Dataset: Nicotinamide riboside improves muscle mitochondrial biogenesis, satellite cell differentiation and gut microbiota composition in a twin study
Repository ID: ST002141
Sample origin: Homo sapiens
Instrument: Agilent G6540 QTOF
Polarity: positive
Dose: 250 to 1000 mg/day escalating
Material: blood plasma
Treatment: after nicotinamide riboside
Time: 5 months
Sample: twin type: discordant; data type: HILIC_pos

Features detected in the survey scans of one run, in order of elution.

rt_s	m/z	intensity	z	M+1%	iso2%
122	591.184	5.6e2	-	-	-
122	153.139	4.1e2	-	-	-
122	287.171	1.2e3	-	-	-
122	351.330	6.1e2	-	-	-
122	279.162	4.4e2	-	-	-
123	534.317	1.5e3	1	27	-
123	409.371	7.2e2	-	-	-
123	169.132	4.8e2	-	-	-
123	212.175	4.4e2	-	-	-
123	312.158	5.6e2	-	-	-
123	498.398	5.1e2	-	-	-
123	290.285	4.4e2	-	-	-
124	537.535	1.1e3	-	-	-
124	538.351	4.3e2	-	-	-
124	334.305	4.0e2	-	-	-
125	288.228	4.6e2	-	-	-
125	200.092	4.6e2	-	-	-
125	645.496	4.5e2	-	-	-
125	732.547	4.3e2	-	-	-
125	301.140	1.2e3	-	-	-
125	59.060	7.8e2	-	-	-
125	266.223	7.4e2	-	-	-
125	136.074	5.1e2	-	-	-
125	410.348	5.1e2	-	-	-
125	981.590	4.4e2	-	-	-
125	283.175	4.1e2	-	-	-
125	208.135	4.0e2	-	-	-
125	137.114	3.7e2	-	-	-
126	148.042	1.8e3	-	-	-
126	112.050	1.5e3	-	-	-
126	248.093	1.3e3	-	-	-
126	129.065	8.9e2	-	-	-
126	363.310	7.4e2	-	-	-
126	378.177	6.8e2	-	-	-
126	518.264	6.3e2	-	-	-
126	296.160	6.2e2	-	-	-
126	147.075	5.8e2	-	-	-
126	119.089	4.7e2	-	-	-
126	523.265	3.8e2	-	-	-
126	310.164	2.1e3	-	-	-
126	247.108	8.3e2	-	-	-
126	688.519	5.7e2	-	-	-
126	300.206	5.6e2	-	-	-
126	136.050	4.3e2	-	-	-
127	364.342	2.0e3	-	-	-
127	126.066	9.8e2	-	-	-
127	541.450	7.9e2	-	-	-
127	396.354	5.1e2	-	-	-
127	224.129	5.1e2	-	-	-
128	181.170	4.7e2	-	-	-
128	382.379	7.7e2	-	-	-
128	300.156	7.1e2	-	-	-
128	440.382	5.1e2	-	-	-
128	354.339	4.8e2	-	-	-
128	349.297	4.6e2	-	-	-
129	656.311	1.1e3	-	-	-
129	172.097	6.7e2	-	-	-
129	166.072	6.5e2	-	-	-
129	567.182	5.1e2	-	-	-
129	314.177	4.7e2	-	-	-
129	485.355	3.9e2	-	-	-
129	197.129	3.7e2	-	-	-
130	955.579	1.3e3	1	47	-
130	977.561	8.3e2	1	63	-
130	146.118	7.0e2	-	-	-
130	359.124	6.6e2	-	-	-
130	340.351	5.2e2	-	-	-
130	231.172	4.5e2	-	-	-
130	472.372	4.3e2	-	-	-
130	457.159	3.7e2	-	-	-
130	298.114	1.5e3	-	-	-
130	357.687	1.5e3	2	46	-
130	516.249	1.2e3	-	-	-
130	522.257	1.1e3	-	-	-
130	147.983	4.1e2	-	-	-
131	484.402	3.8e2	-	-	-
131	697.339	2.0e3	1	33	-
131	351.326	6.8e2	-	-	-
131	156.114	6.0e2	-	-	-
131	385.351	5.9e2	-	-	-
131	309.297	5.4e2	-	-	-
131	89.060	3.7e2	-	-	-
132	245.187	1.8e3	-	-	-
132	290.287	6.2e2	-	-	-
132	230.139	6.1e2	-	-	-
132	528.432	3.7e2	-	-	-
133	171.149	4.6e2	-	-	-
133	198.158	4.0e2	-	-	-
133	288.098	3.9e2	-	-	-
133	492.249	3.7e2	-	-	-
133	227.175	1.2e3	-	-	-
133	498.257	8.2e2	-	-	-
133	408.331	5.7e2	-	-	-
133	318.181	5.4e2	-	-	-
133	213.142	4.0e2	-	-	-
133	184.060	3.9e2	-	-	-
134	386.123	5.3e2	-	-	-
134	422.349	4.9e2	-	-	-
134	372.274	4.2e2	-	-	-
134	334.137	3.7e2	-	-	-
134	224.130	6.8e2	-	-	-
134	319.284	6.8e2	-	-	-
134	90.935	6.0e2	-	-	-
134	346.130	4.6e2	-	-	-
135	285.298	9.6e2	-	-	-
135	203.064	6.3e2	-	-	-
135	522.354	5.9e2	-	-	-
135	344.227	5.4e2	-	-	-
135	208.169	4.5e2	-	-	-
135	398.373	3.9e2	-	-	-
136	271.093	1.8e3	-	-	-
136	452.277	6.8e2	-	-	-
136	157.170	5.2e2	-	-	-
136	105.041	3.8e2	-	-	-
136	428.336	8.3e2	-	-	-
136	115.086	5.2e2	-	-	-
136	214.182	4.6e2	-	-	-
136	394.317	4.3e2	-	-	-
137	90.091	2.0e3	-	-	-
137	111.055	4.7e2	-	-	-
137	124.039	4.2e2	-	-	-
137	168.123	9.1e2	-	-	-
137	290.283	4.2e2	-	-	-
137	302.195	4.1e2	-	-	-
138	296.150	2.1e3	1	23	-
138	428.340	7.7e2	-	-	-
138	181.134	6.5e2	-	-	-
138	224.130	4.4e2	-	-	-
138	211.142	3.8e2	-	-	-
139	363.309	8.6e2	-	-	-
139	557.440	6.7e2	-	-	-
139	299.138	5.7e2	-	-	-
139	174.123	4.7e2	-	-	-
139	566.566	4.6e2	-	-	-
139	105.954	1.7e3	-	-	-
139	510.263	6.4e2	-	-	-
139	242.222	6.0e2	-	-	-
139	406.327	4.3e2	-	-	-
139	429.338	3.8e2	-	-	-
140	488.279	1.5e3	-	-	-
140	565.565	6.8e2	-	-	-
140	234.222	5.6e2	-	-	-
140	282.281	5.2e2	-	-	-
140	288.227	4.4e2	-	-	-
140	732.547	4.4e2	-	-	-
140	454.379	3.6e2	-	-	-
141	336.319	9.5e2	-	-	-
141	239.149	5.5e2	-	-	-
142	226.178	7.9e2	-	-	-
142	145.076	4.2e2	-	-	-
143	521.272	8.8e2	-	-	-
143	628.497	6.3e2	-	-	-
143	386.126	4.6e2	-	-	-
143	136.050	4.3e2	-	-	-
143	364.140	4.2e2	-	-	-
144	116.093	1.6e3	-	-	-
144	203.062	5.3e2	-	-	-
144	237.233	4.8e2	-	-	-
144	484.409	3.8e2	-	-	-
144	155.117	5.1e2	-	-	-
145	439.382	1.5e3	-	-	-
145	198.158	4.1e2	-	-	-
145	266.173	3.8e2	-	-	-
145	312.323	9.5e2	-	-	-
145	199.129	8.7e2	-	-	-
145	213.196	6.2e2	-	-	-
145	365.344	6.1e2	-	-	-
145	358.090	4.9e2	-	-	-
146	333.301	7.7e2	-	-	-
146	644.495	7.6e2	-	-	-
146	208.131	4.3e2	-	-	-
147	388.259	6.2e2	-	-	-
147	156.112	6.1e2	-	-	-
147	280.238	4.3e2	-	-	-
147	257.220	4.1e2	-	-	-
147	364.305	3.8e2	-	-	-
147	352.322	3.6e2	-	-	-
147	528.431	5.1e2	-	-	-
147	372.273	4.4e2	-	-	-
147	214.181	4.4e2	-	-	-
147	172.096	3.6e2	-	-	-
148	266.223	8.3e2	-	-	-
148	359.126	8.3e2	-	-	-
148	146.117	8.3e2	-	-	-
148	139.050	6.4e2	-	-	-
148	171.150	6.1e2	-	-	-
148	319.287	5.8e2	-	-	-
148	396.359	3.8e2	-	-	-
148	158.964	5.1e2	-	-	-
148	675.673	4.5e2	-	-	-
149	425.367	9.4e2	1	32	-
150	132.102	1.9e3	-	-	-
150	276.196	1.2e3	-	-	-
150	326.147	5.8e2	-	-	-
150	710.207	5.3e2	-	-	-
150	601.468	4.3e2	-	-	-
150	350.292	3.7e2	-	-	-
150	584.473	1.4e3	-	-	-
150	322.286	7.5e2	-	-	-
150	382.380	7.1e2	-	-	-
150	300.203	5.4e2	-	-	-
150	242.224	4.6e2	-	-	-
151	488.298	4.9e2	-	-	-
151	90.935	4.6e2	-	-	-
152	142.097	5.0e2	-	-	-
152	155.118	3.8e2	-	-	-
152	484.410	3.8e2	-	-	-
152	351.331	7.1e2	-	-	-
152	448.305	4.7e2	-	-	-
152	126.110	4.3e2	-	-	-
153	114.126	6.9e2	-	-	-
153	239.148	7.3e2	-	-	-
153	213.145	4.5e2	-	-	-
153	120.102	3.8e2	-	-	-
154	109.076	6.0e2	-	-	-
154	234.222	5.2e2	-	-	-
154	148.112	4.6e2	-	-	-
154	688.519	4.6e2	-	-	-
154	429.339	3.7e2	-	-	-
155	64.016	1.7e3	-	-	-
155	759.572	5.4e2	-	-	-
155	316.321	6.3e2	-	-	-
155	199.129	6.2e2	-	-	-
155	522.356	3.9e2	-	-	-
155	440.363	3.7e2	-	-	-
156	336.314	1.1e3	-	-	-
156	259.014	7.6e2	-	-	-
156	302.202	6.0e2	-	-	-
156	162.127	5.9e2	-	-	-
156	585.475	5.8e2	-	-	-
156	172.098	5.6e2	-	-	-
156	429.389	4.3e2	-	-	-
156	234.096	4.0e2	-	-	-
156	190.051	1.6e3	-	-	-
156	119.089	6.5e2	-	-	-
156	312.153	6.4e2	-	-	-
156	178.089	6.1e2	-	-	-
156	265.117	5.4e2	-	-	-
156	131.162	4.2e2	-	-	-
156	222.114	3.8e2	-	-	-
157	150.126	3.9e2	-	-	-
158	262.253	6.3e2	-	-	-
158	237.233	5.9e2	-	-	-
158	659.510	5.8e2	-	-	-
158	365.347	3.8e2	-	-	-
158	386.125	5.9e2	-	-	-
158	211.144	5.6e2	-	-	-
158	312.165	4.5e2	-	-	-
159	285.299	7.3e2	-	-	-
159	111.091	5.0e2	-	-	-
159	133.076	4.7e2	-	-	-
160	209.102	1.8e3	-	-	-
160	231.084	1.4e3	-	-	-
160	122.054	1.0e3	-	-	-
160	143.117	1.0e3	-	-	-
160	358.094	7.3e2	-	-	-
160	226.128	6.9e2	-	-	-
160	385.351	4.0e2	-	-	-
160	80.948	3.9e2	-	-	-
161	333.298	9.4e2	-	-	-
161	174.125	4.3e2	-	-	-
161	157.134	6.7e2	-	-	-
161	309.297	5.8e2	-	-	-
161	289.294	4.8e2	-	-	-
161	398.377	4.7e2	-	-	-
161	136.050	4.0e2	-	-	-
162	325.201	4.4e2	-	-	-
162	251.156	4.4e2	-	-	-
162	299.137	4.2e2	-	-	-
162	225.193	3.8e2	-	-	-
163	336.318	1.1e3	-	-	-
163	251.183	5.5e2	-	-	-
163	288.226	4.0e2	-	-	-
163	541.450	6.3e2	-	-	-
163	280.239	4.4e2	-	-	-
164	243.208	6.6e2	-	-	-
164	645.497	3.7e2	-	-	-
164	227.175	1.3e3	-	-	-
164	615.487	8.0e2	1	34	-
164	243.133	6.3e2	-	-	-
164	141.101	4.5e2	-	-	-
164	283.178	3.9e2	-	-	-
164	62.928	3.9e2	-	-	-
165	351.331	7.7e2	-	-	-
165	214.181	4.5e2	-	-	-
165	123.055	3.9e2	-	-	-
166	469.394	9.6e2	-	-	-
166	195.149	7.3e2	-	-	-
166	354.340	4.5e2	-	-	-
166	426.366	4.1e2	-	-	-
166	272.233	5.4e2	-	-	-
166	659.519	4.0e2	-	-	-
167	428.384	6.6e2	-	-	-
167	89.060	5.0e2	-	-	-
167	439.383	1.5e3	-	-	-
167	628.499	7.0e2	-	-	-
167	746.559	4.9e2	-	-	-
168	364.195	8.3e2	-	-	-
168	409.371	7.6e2	-	-	-
168	538.537	6.0e2	-	-	-
169	244.191	1.1e3	-	-	-
169	119.089	6.1e2	-	-	-
169	250.177	4.5e2	-	-	-
169	262.251	4.3e2	-	-	-
169	164.128	7.6e2	-	-	-
169	274.016	5.3e2	-	-	-
169	708.496	4.7e2	-	-	-
169	601.472	4.4e2	-	-	-
169	349.295	4.3e2	-	-	-
169	625.518	3.9e2	-	-	-
169	126.109	3.7e2	-	-	-
170	909.546	1.3e3	-	-	-
170	158.118	9.6e2	-	-	-
170	365.343	6.5e2	-	-	-
170	391.288	5.1e2	-	-	-
170	289.290	4.9e2	-	-	-
170	174.127	3.6e2	-	-	-
170	263.111	1.0e3	-	-	-
170	257.223	6.9e2	-	-	-
170	193.143	6.2e2	-	-	-
170	585.475	6.1e2	-	-	-
170	887.563	5.7e2	-	-	-
171	627.534	2.2e3	1	54	21
171	346.221	4.7e2	-	-	-
171	440.384	4.6e2	-	-	-
172	172.097	4.6e2	-	-	-
172	210.159	4.6e2	-	-	-
172	931.527	3.9e2	1	87	-
172	206.190	3.8e2	-	-	-
172	364.301	3.6e2	-	-	-
172	910.547	9.0e2	-	-	-
172	229.199	5.8e2	-	-	-
172	142.096	5.3e2	-	-	-
172	195.146	3.8e2	-	-	-
173	180.102	1.3e3	-	-	-
173	363.311	7.1e2	-	-	-
173	195.185	5.5e2	-	-	-
173	224.130	4.7e2	-	-	-
173	309.298	4.7e2	-	-	-
173	453.347	4.5e2	-	-	-
173	319.288	3.7e2	-	-	-
174	336.315	1.1e3	-	-	-
174	153.139	6.6e2	-	-	-
174	242.222	5.9e2	-	-	-
174	92.933	3.9e2	-	-	-
174	364.142	3.9e2	-	-	-
174	59.060	3.7e2	-	-	-
174	311.314	1.0e3	-	-	-
174	285.300	9.0e2	-	-	-
174	226.183	6.8e2	-	-	-
174	255.207	5.6e2	-	-	-
174	158.963	5.3e2	-	-	-
174	334.138	4.8e2	-	-	-
174	372.274	4.7e2	-	-	-
174	145.097	4.1e2	-	-	-
174	213.140	4.1e2	-	-	-
175	358.092	8.0e2	-	-	-
175	312.158	5.5e2	-	-	-
175	114.056	1.1e3	-	-	-
175	497.424	9.4e2	-	-	-
175	675.675	5.0e2	-	-	-
176	166.085	3.8e2	-	-	-
177	109.076	6.8e2	-	-	-
177	710.202	4.6e2	-	-	-
177	520.343	4.5e2	-	-	-
177	319.283	4.4e2	-	-	-
177	422.347	4.4e2	-	-	-
177	454.371	4.2e2	-	-	-
177	672.525	3.9e2	1	69	-
178	226.179	8.5e2	-	-	-
178	599.503	7.9e2	-	-	-
178	145.985	6.5e2	-	-	-
178	702.536	6.4e2	-	-	-
178	223.218	5.6e2	-	-	-
178	251.184	4.6e2	-	-	-
178	383.384	4.6e2	-	-	-
178	157.170	4.4e2	-	-	-
178	483.409	1.6e3	-	-	-
178	245.192	5.3e2	-	-	-
178	881.518	4.5e2	1	68	-
178	289.292	4.0e2	-	-	-
179	286.141	7.9e2	-	-	-
179	213.197	6.6e2	-	-	-
179	262.253	5.1e2	-	-	-
179	181.170	5.0e2	-	-	-
180	243.287	9.9e2	-	-	-
180	359.124	6.6e2	-	-	-
180	710.211	4.4e2	-	-	-
180	239.149	1.2e3	-	-	-
180	243.136	9.1e2	-	-	-
180	107.069	4.0e2	-	-	-
180	196.146	3.9e2	-	-	-
181	237.233	6.6e2	-	-	-
181	585.473	5.8e2	-	-	-
181	782.563	4.3e2	-	-	-
181	706.344	3.9e2	-	-	-
181	308.295	1.8e3	-	-	-
181	181.133	6.3e2	-	-	-
181	391.285	6.1e2	-	-	-
181	288.227	5.9e2	-	-	-
